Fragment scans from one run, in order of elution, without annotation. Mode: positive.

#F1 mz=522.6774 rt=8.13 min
(522.6777, 999), (475.3695, 178), (441.4357, 178), (433.4842, 170), (430.9434, 170), (421.2879, 174), (392.8672, 198), (364.0591, 178), (340.9960, 214), (339.2707, 206), (336.3331, 202), (289.1899, 186), (247.2014, 182), (245.1932, 376), (193.1100, 174), (180.1308, 186), (160.0724, 166), (136.9561, 178), (135.1337, 174), (121.1206, 170), (109.0827, 210), (98.9894, 170)

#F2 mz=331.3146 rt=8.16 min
(302.2301, 434), (294.6926, 405), (273.1905, 490), (258.2729, 528), (190.1946, 443), (175.1751, 509), (175.1277, 481), (174.1597, 405), (173.1603, 396), (171.1381, 528), (161.1521, 509), (161.1217, 377), (159.1370, 462), (158.0366, 415), (150.9734, 556), (148.1352, 434), (139.1287, 405), (137.1099, 377), (135.1337, 999), (133.1144, 377), (114.0504, 509), (97.1189, 358)

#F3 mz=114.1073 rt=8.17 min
(114.1071, 999), (60.4115, 471)

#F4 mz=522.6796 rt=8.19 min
(522.6784, 999), (483.5589, 207), (479.3748, 207), (433.3629, 212), (398.1002, 184), (363.1140, 189), (349.2084, 212), (348.3047, 254), (303.1998, 203), (263.1644, 184), (261.1823, 212), (253.1738, 203), (249.9536, 193), (239.0332, 217), (230.2796, 207), (209.0628, 217), (207.1361, 259), (206.1661, 203), (169.0441, 207), (165.1461, 207), (158.9838, 198), (97.1189, 320)

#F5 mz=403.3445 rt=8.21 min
(391.3301, 398), (387.2732, 388), (385.3346, 999), (363.3476, 537), (361.2465, 388), (355.2978, 398), (347.2324, 388), (333.2302, 509), (327.2007, 453), (317.2963, 444), (315.2750, 388), (309.2709, 388), (293.1808, 407), (272.2799, 500), (239.0978, 435), (196.1757, 453), (179.1719, 768), (154.0905, 388), (150.0065, 379), (123.0646, 453), (117.0371, 407), (97.0797, 379)

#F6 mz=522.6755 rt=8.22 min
(522.6807, 999), (520.5975, 162), (519.9075, 254), (501.4036, 162), (500.5750, 200), (441.3563, 175), (423.3194, 212), (421.0305, 183), (417.2629, 162), (414.2821, 179), (409.9222, 208), (405.2969, 175), (387.0852, 183), (361.3449, 183), (318.2259, 162), (294.1905, 191), (291.2278, 158), (279.0479, 191), (209.1117, 166), (207.1619, 162), (207.1322, 312), (107.9795, 183)

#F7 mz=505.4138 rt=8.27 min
(505.4146, 999), (503.4621, 611), (503.2416, 375), (489.3775, 315), (448.8057, 322), (441.4274, 329), (435.2930, 289), (427.3890, 315), (419.3047, 289), (391.2791, 309), (373.3732, 315), (355.3276, 329), (271.1742, 296), (249.1487, 368), (220.1776, 283), (217.9269, 296), (208.1342, 276), (197.1192, 289), (179.1624, 270), (177.1194, 348), (123.0580, 335), (113.1106, 270)

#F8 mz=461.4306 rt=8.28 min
(459.4225, 999), (459.2700, 283), (445.4344, 237), (436.2819, 248), (420.8223, 243), (407.2788, 283), (401.3477, 335), (400.4388, 260), (379.3430, 312), (345.2521, 289), (334.3393, 260), (319.2813, 243), (288.9294, 341), (277.2189, 266), (276.1759, 248), (223.1291, 231), (187.1735, 248), (178.1089, 260), (163.0959, 248), (137.1123, 254), (124.1443, 260), (117.1061, 237)

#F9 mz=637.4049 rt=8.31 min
(637.3992, 362), (583.3500, 165), (582.3898, 183), (582.3325, 357), (581.3330, 999), (556.0842, 139), (525.2559, 150), (456.3302, 141), (368.9365, 136), (367.2105, 139), (251.1477, 139), (249.2461, 141), (241.9594, 162), (239.0762, 203), (233.1976, 136), (231.9136, 141), (231.2049, 144), (216.1704, 150), (155.1324, 159), (136.0980, 147), (123.0609, 139), (78.9334, 139)

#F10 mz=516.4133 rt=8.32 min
(516.4153, 999), (500.1609, 410), (430.4560, 313), (429.4448, 365), (417.3466, 313), (405.2688, 313), (404.2557, 403), (385.3758, 320), (372.3048, 313), (349.2753, 336), (344.2383, 350), (320.9266, 358), (285.1625, 320), (248.1620, 365), (220.1687, 313), (213.1027, 358), (203.1563, 425), (198.8977, 343), (197.0521, 388), (163.0038, 358), (119.0983, 403), (91.0668, 306)

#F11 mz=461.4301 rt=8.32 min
(461.4251, 999), (459.4073, 542), (459.3599, 389), (453.2894, 370), (443.4119, 401), (442.4065, 284), (404.3037, 481), (380.4060, 321), (373.4027, 506), (351.2833, 284), (333.3174, 444), (332.2753, 271), (325.1671, 290), (323.1162, 284), (277.2786, 302), (245.1870, 259), (237.1474, 278), (219.0656, 290), (208.0682, 284), (166.1837, 278), (155.0358, 290), (122.9145, 265)

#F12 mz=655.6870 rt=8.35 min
(653.5356, 99), (585.4219, 113), (520.4205, 85), (519.4810, 101), (505.4188, 95), (437.2470, 97), (422.9032, 99), (415.3929, 87), (375.2679, 93), (351.2750, 103), (347.2954, 85), (340.3486, 375), (339.3395, 999), (255.1602, 95), (251.2329, 95), (251.1540, 97), (216.9026, 97), (207.1390, 123), (123.1066, 87), (117.1082, 99), (108.1016, 101), (99.0013, 103)

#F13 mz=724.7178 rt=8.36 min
(476.3030, 295), (461.3955, 264), (437.1555, 270), (434.4421, 283), (408.3654, 722), (406.3503, 302), (405.2889, 320), (389.2499, 276), (381.3266, 264), (362.3634, 270), (358.2942, 264), (339.1911, 270), (270.1819, 264), (266.2129, 421), (250.2169, 999), (241.0469, 270), (238.1661, 383), (236.1941, 346), (221.2057, 402), (206.2233, 270), (184.1008, 270), (115.0922, 283)

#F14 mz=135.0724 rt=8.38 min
(121.1067, 299), (121.0788, 307), (120.1001, 999), (120.0737, 268), (106.0830, 291)

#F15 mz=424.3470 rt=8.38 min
(342.3095, 257), (331.2681, 668), (323.2343, 343), (317.2325, 251), (313.2519, 999), (312.3308, 251), (295.2380, 466), (294.7029, 257), (279.0713, 251), (253.2149, 251), (251.1640, 282), (242.2041, 257), (222.0867, 313), (189.1721, 257), (181.1179, 313), (181.0777, 288), (179.1677, 276), (178.1567, 288), (165.0771, 392), (161.1597, 288), (123.1353, 251), (109.1201, 282)

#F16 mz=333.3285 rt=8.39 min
(331.2615, 999), (297.2883, 651), (295.2415, 536), (275.1647, 434), (224.1680, 536), (224.0220, 608), (204.9960, 594), (174.1361, 767), (171.0583, 478), (159.1094, 796), (150.1138, 579), (147.1460, 738), (143.0676, 550), (133.9977, 434), (133.1213, 449), (119.1026, 449), (105.0849, 623), (101.0757, 565), (97.1170, 767), (95.0974, 536), (93.0721, 449), (49.9280, 434)

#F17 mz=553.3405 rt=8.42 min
(553.3427, 999), (551.4401, 497), (451.2632, 214), (449.3161, 246), (420.2509, 209), (419.2474, 372), (397.3380, 223), (394.1782, 209), (387.2967, 237), (378.2854, 260), (309.2534, 205), (288.9632, 223), (267.0340, 195), (262.1773, 205), (259.2430, 200), (238.2027, 214), (226.9841, 232), (195.1567, 218), (191.1340, 218), (161.1243, 218), (127.0938, 214), (91.0668, 205)

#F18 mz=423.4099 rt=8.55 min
(420.5121, 791), (361.2201, 867), (351.2646, 999), (319.1747, 773), (287.1660, 754), (280.2363, 848), (279.2375, 961), (267.1608, 961), (253.2054, 961), (250.0638, 754), (249.1361, 923), (231.0717, 867), (220.9728, 886), (199.0522, 773), (196.1618, 942), (189.1338, 999), (181.1064, 791), (173.1630, 848), (163.1722, 754), (131.0305, 754), (119.1070, 754), (101.0737, 830)

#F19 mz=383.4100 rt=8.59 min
(365.4466, 260), (357.2513, 317), (341.2902, 267), (340.2504, 380), (329.0648, 310), (327.2763, 324), (320.3956, 457), (313.2496, 394), (295.2430, 274), (257.1130, 359), (253.1358, 338), (214.0714, 289), (205.0445, 359), (187.0836, 274), (183.1541, 310), (133.1213, 289), (133.0111, 274), (121.1204, 359), (121.0810, 338), (113.0747, 281), (109.1162, 999), (98.9993, 359)

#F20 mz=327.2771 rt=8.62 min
(285.3462, 375), (284.3379, 999), (283.1996, 213), (281.3303, 169), (275.2406, 250), (239.1286, 191), (229.2719, 316), (215.0714, 287), (210.2560, 264), (207.0559, 176), (203.0882, 272), (202.1164, 323), (200.2278, 235), (163.0807, 316), (148.0068, 323), (146.0302, 287), (139.1193, 294), (137.1169, 294), (135.0759, 294), (121.1161, 382), (102.1029, 360), (89.0588, 287)

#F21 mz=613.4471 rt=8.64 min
(611.5107, 470), (611.4791, 432), (423.2867, 302), (355.2601, 351), (343.2291, 330), (332.3422, 999), (314.2509, 378), (275.2228, 362), (260.1925, 551), (256.3157, 286), (237.2017, 302), (236.9727, 335), (235.1818, 443), (181.1490, 313), (177.0877, 302), (158.1292, 389), (156.1257, 330), (153.0791, 383), (149.1617, 330), (145.1264, 486), (143.1057, 421), (125.1156, 405)

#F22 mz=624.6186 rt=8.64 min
(624.6157, 999), (581.9115, 137), (563.5110, 140), (556.4880, 144), (472.4534, 137), (434.9235, 194), (423.2866, 206), (406.3234, 140), (385.3328, 159), (383.2102, 140), (365.3173, 169), (339.2414, 153), (323.2057, 137), (319.2778, 144), (309.2605, 144), (302.1742, 134), (301.1998, 137), (284.2430, 175), (283.2288, 537), (249.1424, 134), (213.1637, 153), (207.2036, 178)

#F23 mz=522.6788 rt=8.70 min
(522.6771, 999), (503.4024, 67), (485.2746, 103), (483.3416, 62), (482.3167, 79), (481.3181, 98), (462.4017, 63), (429.4738, 55), (423.4110, 58), (419.3781, 57), (346.3391, 57), (334.2375, 58), (255.3002, 63), (235.2020, 57), (222.9686, 74), (219.1657, 58), (177.1398, 63), (163.1799, 55), (154.1869, 67), (123.0956, 57), (121.0766, 55), (101.0757, 65)

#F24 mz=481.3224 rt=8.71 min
(481.3188, 999), (479.3763, 237), (479.3429, 493), (449.3203, 196), (409.3704, 214), (352.7585, 237), (296.2117, 283), (294.2383, 210), (272.3358, 196), (257.1801, 210), (254.3195, 201), (236.0422, 255), (229.2207, 196), (205.1556, 237), (165.1538, 196), (149.1520, 196), (139.1006, 210), (137.1505, 210), (133.1305, 210), (113.0810, 224), (104.1301, 214), (97.1170, 246)

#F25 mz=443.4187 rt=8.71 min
(443.4182, 999), (401.3057, 120), (387.3203, 146), (385.3367, 132), (385.2742, 129), (380.3090, 135), (372.3432, 167), (343.2972, 144), (342.2801, 132), (304.9456, 120), (299.2891, 129), (286.2459, 132), (278.2174, 152), (272.3358, 120), (268.8488, 117), (242.2041, 132), (209.1146, 126), (199.1112, 126), (177.1142, 120), (169.0415, 155), (163.0553, 138), (135.0735, 129)

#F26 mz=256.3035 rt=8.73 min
(256.3042, 570), (239.2968, 585), (238.2910, 999), (238.1662, 359), (237.9972, 320), (224.2724, 773), (196.2395, 492), (182.2151, 320), (179.0159, 414), (171.1364, 336), (168.1963, 320), (154.1818, 312), (140.1637, 421), (137.1123, 375), (126.1487, 343), (123.1339, 359), (109.1160, 414), (98.1133, 539), (97.1159, 788), (96.0938, 336), (95.1004, 304), (85.0881, 484)

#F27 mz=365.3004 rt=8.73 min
(363.3094, 440), (363.2362, 367), (362.3331, 330), (362.2990, 422), (294.2862, 458), (275.1944, 422), (263.1612, 348), (256.3021, 999), (251.1635, 385), (223.1351, 477), (210.1146, 532), (207.1218, 431), (191.2117, 321), (184.1360, 376), (173.0425, 449), (171.0166, 367), (159.0140, 440), (158.1467, 330), (157.0568, 394), (134.1314, 367), (133.1213, 412), (121.0766, 449)

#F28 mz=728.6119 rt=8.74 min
(728.6199, 999), (505.3872, 400), (503.4471, 408), (439.3556, 375), (433.3144, 491), (417.3588, 416), (358.0757, 541), (357.2739, 441), (353.3905, 383), (318.2579, 575), (297.2437, 441), (287.8714, 566), (286.0001, 516), (273.7237, 391), (273.0194, 583), (260.2054, 458), (241.1613, 391), (226.9931, 366), (215.1765, 833), (206.1633, 383), (186.1549, 524), (115.0943, 450)

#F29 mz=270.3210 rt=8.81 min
(268.2714, 720), (268.2029, 759), (231.8833, 500), (229.0068, 679), (220.0241, 839), (215.9685, 859), (201.1922, 999), (182.1212, 759), (176.0852, 420), (175.1514, 999), (172.1430, 340), (171.1286, 720), (170.0445, 540), (168.1111, 720), (137.1193, 700), (137.0843, 659), (121.1161, 679), (118.9398, 839), (110.0160, 120), (107.1064, 759), (96.1338, 100), (82.8936, 320)

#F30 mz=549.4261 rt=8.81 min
(549.4290, 999), (547.4886, 553), (547.4119, 627), (534.6795, 237), (533.7410, 218), (505.9647, 228), (489.3919, 288), (437.2793, 339), (432.4158, 218), (381.9955, 218), (377.2551, 446), (343.2751, 256), (336.2127, 218), (315.2513, 214), (277.1957, 223), (239.1286, 251), (237.1382, 274), (225.1128, 404), (195.1011, 232), (167.1139, 251), (159.1496, 279), (155.1324, 228)

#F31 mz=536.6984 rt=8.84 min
(536.6954, 999), (497.3516, 206), (495.3376, 573), (474.3979, 161), (448.4474, 198), (413.3712, 157), (392.2521, 198), (375.8582, 168), (326.7904, 168), (309.2150, 165), (307.2685, 161), (291.2716, 168), (282.3547, 172), (258.3145, 180), (256.3020, 266), (207.1275, 157), (193.1460, 161), (191.1319, 172), (179.1336, 225), (151.1740, 180), (133.0836, 161), (123.1362, 202)

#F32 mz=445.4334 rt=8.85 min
(445.4302, 999), (443.4809, 133), (443.4142, 280), (438.4174, 120), (405.2889, 113), (403.2941, 92), (380.8488, 97), (333.3283, 90), (303.1867, 104), (293.1843, 110), (293.1570, 90), (292.2784, 113), (277.1858, 90), (263.1677, 92), (242.9574, 95), (235.0524, 106), (229.1966, 97), (217.1138, 99), (193.0990, 90), (189.1913, 108), (166.1629, 95), (165.1154, 122)

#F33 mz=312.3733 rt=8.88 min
(312.3727, 999), (307.1289, 54), (299.1962, 105), (274.3333, 135), (256.2998, 75), (243.9761, 47), (238.9255, 139), (223.1470, 112), (204.9105, 115), (195.1401, 149), (188.0541, 68), (184.1927, 176), (181.1153, 139), (179.1304, 146), (175.0171, 122), (165.1461, 64), (162.1238, 125), (159.1119, 139), (146.1289, 190), (120.0974, 169), (109.1139, 115), (102.1029, 163)

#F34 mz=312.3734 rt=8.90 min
(312.3737, 999), (310.3746, 247), (270.3260, 289), (242.1081, 253), (233.1551, 325), (210.1579, 271), (199.1673, 283), (184.1306, 247), (170.0082, 205), (147.1364, 325), (145.1225, 253), (142.9581, 199), (138.1140, 205), (138.0719, 283), (121.1183, 223), (119.0983, 193), (116.1216, 229), (113.0726, 271), (109.1255, 307), (109.0910, 223), (95.1013, 301), (88.0866, 271)

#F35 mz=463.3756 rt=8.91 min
(463.3741, 999), (461.4355, 790), (461.3692, 273), (445.2959, 256), (403.3718, 250), (351.2298, 441), (345.4026, 290), (337.2025, 279), (296.2871, 256), (293.2047, 250), (265.1800, 261), (261.2178, 250), (251.1225, 250), (243.2492, 256), (205.1813, 273), (161.1218, 256), (150.1138, 267), (141.0748, 244), (140.1755, 244), (135.1360, 261), (125.1090, 244), (107.9857, 325)

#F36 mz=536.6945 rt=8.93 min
(536.6949, 999), (533.4485, 105), (498.4308, 90), (463.2916, 92), (462.5164, 99), (456.4238, 92), (446.3297, 85), (444.8927, 92), (435.3055, 99), (402.2932, 88), (361.2504, 85), (340.2394, 88), (319.2423, 90), (310.2273, 96), (246.0293, 88), (225.0779, 103), (194.9649, 96), (179.1677, 127), (179.0985, 110), (175.1567, 101), (123.1000, 173), (98.0785, 85)

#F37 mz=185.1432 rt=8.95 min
(156.0561, 471), (123.9030, 113), (122.1434, 509), (117.0867, 999)

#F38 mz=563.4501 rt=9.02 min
(563.4583, 999), (561.6793, 221), (561.5275, 262), (561.4910, 384), (561.4741, 678), (531.3185, 366), (503.4137, 303), (503.3340, 271), (431.4271, 230), (415.4133, 208), (337.3414, 226), (336.0229, 226), (312.3731, 285), (301.0306, 203), (270.3260, 235), (265.1541, 244), (209.1060, 212), (207.1247, 203), (197.1086, 330), (184.9526, 235), (179.1518, 212), (178.1408, 240)

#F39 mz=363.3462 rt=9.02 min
(363.3493, 417), (323.2236, 373), (322.3081, 417), (303.2338, 461), (301.2310, 571), (297.1580, 450), (277.1693, 417), (268.8292, 571), (206.0433, 395), (179.1705, 768), (160.9930, 384), (158.9888, 406), (136.1375, 450), (135.1291, 373), (135.0990, 450), (124.0648, 538), (123.0995, 999), (123.0647, 362), (119.1026, 801), (110.0787, 527), (109.1182, 450), (105.0176, 428)

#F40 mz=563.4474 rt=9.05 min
(563.4479, 999), (561.9152, 222), (561.8019, 222), (561.5129, 265), (561.4557, 290), (561.4135, 286), (561.3837, 324), (560.5187, 418), (560.4742, 312), (520.6610, 252), (503.4081, 260), (503.3237, 213), (472.5036, 359), (469.3263, 218), (457.4322, 205), (391.2554, 337), (325.2199, 222), (270.3227, 260), (239.1207, 435), (226.9833, 290), (197.1083, 286), (179.1331, 226)

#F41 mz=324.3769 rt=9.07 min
(322.3653, 298), (322.3224, 276), (308.2672, 404), (285.1727, 308), (266.2344, 255), (265.1573, 510), (256.3008, 999), (250.0009, 234), (215.1955, 53), (210.2214, 404), (209.1463, 308), (184.2305, 117), (183.1164, 170), (179.0932, 266), (177.1833, 361), (151.1202, 308), (135.1384, 308), (125.1468, 521), (122.1170, 287), (107.1023, 542)

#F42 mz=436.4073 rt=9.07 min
(434.3437, 788), (433.4382, 942), (393.3054, 922), (375.4338, 807), (375.2487, 826), (357.3379, 788), (356.8790, 826), (343.3194, 730), (307.2969, 750), (295.2396, 826), (294.2486, 788), (280.1830, 999), (265.2221, 750), (251.1604, 845), (234.2206, 999), (206.1733, 711), (192.1404, 826), (189.0791, 711), (179.0905, 730), (163.1341, 961), (145.0529, 788), (133.0042, 768)

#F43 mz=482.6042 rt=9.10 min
(420.9204, 76), (350.8023, 73), (287.1694, 72), (286.3542, 127), (260.9091, 70), (260.3210, 76), (258.3177, 752), (254.3220, 999), (253.1802, 75), (241.1181, 75), (233.1476, 92), (230.2798, 130), (226.2860, 218), (183.0922, 84), (168.1989, 73), (135.1036, 72), (133.0042, 75), (126.1397, 73), (123.1344, 105), (103.0665, 70), (97.1150, 78), (84.0393, 93)

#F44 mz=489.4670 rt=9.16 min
(489.4621, 643), (487.5753, 366), (487.4544, 492), (473.3903, 356), (472.4751, 246), (471.4103, 419), (461.3614, 246), (423.8248, 272), (417.3203, 549), (389.2657, 256), (377.3840, 256), (362.2537, 544), (361.2521, 999), (361.1936, 261), (305.2249, 235), (305.1819, 408), (295.2260, 235), (262.0936, 235), (175.0935, 241), (153.0742, 246), (151.1153, 251), (109.0827, 272)

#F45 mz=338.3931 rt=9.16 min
(298.3522, 999), (281.3437, 335), (270.3358, 277), (263.1968, 314), (254.3153, 321), (251.1699, 328), (225.1586, 277), (193.1156, 365), (185.1205, 248), (177.1566, 314), (163.0934, 248), (156.1630, 343), (151.0248, 248), (149.1472, 226), (128.1258, 233), (126.1464, 233), (123.1353, 255), (120.0974, 241), (101.0737, 314), (100.1055, 350), (100.0907, 423), (95.0993, 314)

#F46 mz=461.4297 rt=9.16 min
(461.4250, 474), (459.5036, 467), (459.4557, 999), (459.3776, 379), (459.2980, 496), (443.4329, 387), (433.3890, 306), (417.3873, 328), (347.1731, 306), (331.1950, 372), (329.2888, 401), (320.2211, 343), (298.2020, 335), (261.1631, 321), (225.2183, 335), (209.1146, 372), (207.1247, 306), (193.1488, 314), (162.8673, 387), (161.1521, 328), (153.0822, 372), (123.0558, 328)

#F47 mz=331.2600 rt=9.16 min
(331.2579, 999), (288.3072, 384), (270.1297, 178), (261.1406, 259), (219.9060, 303), (205.1329, 285), (202.8841, 268), (201.0821, 277), (190.1343, 410), (180.1015, 392), (156.0859, 339), (150.1105, 437), (128.9744, 339), (107.1002, 392), (91.0706, 392), (51.0595, 375)

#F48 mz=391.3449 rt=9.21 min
(389.3502, 337), (389.3102, 730), (389.2175, 147), (379.1764, 130), (334.2484, 119), (333.2739, 128), (323.3059, 117), (261.1470, 130), (226.1962, 119), (221.1564, 119), (203.1308, 133), (193.1183, 136), (179.1012, 133), (167.1731, 171), (167.0779, 187), (150.1089, 122), (149.0464, 999), (121.0460, 130), (114.1097, 130), (111.0624, 125), (109.1192, 282), (56.0441, 130)

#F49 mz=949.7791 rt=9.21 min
(875.2570, 157), (790.8950, 177), (745.6271, 150), (648.6237, 153), (560.4713, 147), (544.5177, 143), (496.3800, 222), (491.5183, 150), (478.4013, 317), (477.8987, 167), (477.4615, 153), (477.3925, 999), (477.3071, 147), (474.4837, 198), (474.4290, 372), (473.4704, 143), (446.2877, 140), (445.4261, 232), (310.0696, 177), (267.1674, 140), (226.9837, 430), (158.9939, 147)

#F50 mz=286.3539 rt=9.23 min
(284.3346, 999), (284.2491, 301), (274.1817, 233), (256.2043, 336), (239.2887, 319), (227.1671, 224), (226.1572, 327), (215.0131, 396), (197.1444, 310), (197.0075, 362), (191.1429, 276), (190.1892, 172), (184.1414, 336), (183.0330, 155), (172.1299, 301), (168.1989, 362), (149.1593, 327), (145.0410, 465), (111.9178, 250), (97.1150, 310), (91.0687, 267), (51.8992, 379)

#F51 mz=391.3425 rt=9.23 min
(389.3148, 600), (375.2719, 135), (366.9665, 135), (333.2188, 141), (331.2348, 111), (321.2370, 123), (278.1942, 117), (244.9877, 170), (233.1369, 120), (231.1262, 117), (214.1675, 135), (184.1090, 108), (177.1539, 111), (176.1301, 111), (163.9996, 123), (151.0506, 129), (150.0506, 158), (149.0457, 999), (137.1543, 176), (136.1421, 114), (133.1213, 114), (121.0482, 146)

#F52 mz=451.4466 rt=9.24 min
(451.4511, 781), (449.4067, 682), (449.3590, 999), (449.2909, 445), (449.2614, 603), (363.2962, 435), (306.1426, 594), (304.2787, 425), (263.1935, 425), (210.1531, 544), (191.0199, 475), (182.1427, 425), (167.0882, 455), (153.0762, 504), (137.1170, 435), (137.0750, 435), (136.1316, 445), (129.0942, 455), (120.0974, 544), (109.1201, 455), (108.1223, 435), (107.0632, 465)

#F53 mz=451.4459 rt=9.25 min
(451.4436, 999), (449.3398, 717), (413.3246, 545), (351.2572, 404), (349.3052, 414), (341.2278, 414), (319.1890, 414), (307.1912, 414), (302.1921, 504), (301.1894, 504), (277.1693, 605), (265.1541, 424), (257.2312, 474), (245.1216, 464), (226.2890, 515), (217.1562, 404), (211.1517, 444), (207.1304, 414), (193.1516, 474), (163.1697, 424), (139.1543, 474), (128.0200, 424)

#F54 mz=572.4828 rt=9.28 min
(572.4803, 999), (570.5085, 44), (515.5219, 47), (514.4559, 54), (513.4534, 73), (512.4512, 143), (485.5092, 66), (461.3425, 47), (460.3372, 164), (431.3445, 46), (401.3154, 44), (400.3108, 93), (288.1653, 51), (267.1908, 54), (266.1802, 192), (249.1663, 47), (248.1668, 118), (235.1641, 77), (230.1546, 58), (202.1518, 117), (191.1347, 46), (139.1036, 43)

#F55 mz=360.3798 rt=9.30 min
(358.4299, 745), (331.2747, 654), (305.2552, 581), (276.1396, 799), (274.1916, 708), (273.2202, 981), (273.1807, 599), (260.1862, 836), (259.2046, 999), (243.0971, 581), (235.1623, 509), (193.1101, 509), (190.1124, 799), (185.9202, 708), (175.1409, 672), (161.7946, 563), (158.9917, 781), (151.1689, 726), (121.1183, 527), (120.1040, 690), (106.0830, 799), (104.9829, 926)

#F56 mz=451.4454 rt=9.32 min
(451.4480, 999), (449.3545, 405), (448.9197, 224), (413.4076, 177), (394.2573, 173), (389.2500, 173), (372.1820, 252), (338.3894, 177), (321.1799, 181), (312.3872, 177), (307.1988, 236), (279.2043, 181), (271.3316, 216), (237.1904, 193), (226.8043, 193), (195.1345, 181), (179.1012, 197), (169.1347, 173), (128.1258, 205), (115.1123, 315), (114.1086, 330), (111.0981, 212)

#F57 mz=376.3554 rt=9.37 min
(374.4441, 892), (361.2542, 871), (349.4131, 786), (334.0047, 723), (320.3814, 744), (316.3186, 850), (315.2362, 680), (314.2475, 659), (306.1112, 680), (273.1708, 871), (265.2221, 786), (247.2040, 765), (240.2688, 999), (237.1781, 744), (178.0850, 914), (174.1519, 786), (173.1211, 765), (158.9839, 744), (123.1309, 892), (119.1005, 999), (109.1181, 659), (107.9816, 892)

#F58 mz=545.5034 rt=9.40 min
(543.5908, 895), (543.5265, 999), (543.3976, 443), (542.5067, 537), (542.4095, 481), (499.4846, 622), (487.4811, 971), (485.4706, 641), (481.5084, 500), (418.4127, 471), (391.3617, 452), (357.3761, 481), (327.2152, 481), (299.2065, 537), (275.2011, 537), (252.1614, 433), (235.1654, 509), (206.1633, 452), (206.1204, 518), (153.9892, 500), (150.1431, 462), (134.0000, 471)

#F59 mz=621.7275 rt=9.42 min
(619.4957, 452), (525.5278, 188), (499.5380, 181), (489.2175, 203), (463.4202, 177), (339.3994, 456), (338.3920, 999), (331.3037, 228), (322.3708, 297), (321.3632, 275), (303.3510, 271), (285.3374, 271), (284.3349, 463), (208.1199, 195), (195.2013, 261), (195.1317, 177), (158.9964, 203), (139.1687, 174), (137.1263, 174), (135.1407, 271), (125.1186, 188), (109.1181, 217)

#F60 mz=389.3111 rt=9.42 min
(389.3105, 999), (387.2974, 182), (387.2456, 100), (362.8790, 122), (331.1950, 117), (329.2996, 95), (329.1624, 142), (314.2440, 107), (287.1020, 105), (284.3430, 135), (265.1800, 82), (263.2032, 77), (259.1085, 85), (245.2276, 80), (219.1717, 107), (184.9174, 77), (173.1368, 87), (163.1316, 85), (150.1233, 142), (149.0475, 110), (137.1566, 117), (125.1156, 117)

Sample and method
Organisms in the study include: Acropora, Porites
Instrument: maXis
This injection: material: coral or algae tissue disc; method: maXis qTOF positive mode; extract: 70% methanol; transect sample: C; setting: Vostok island
Data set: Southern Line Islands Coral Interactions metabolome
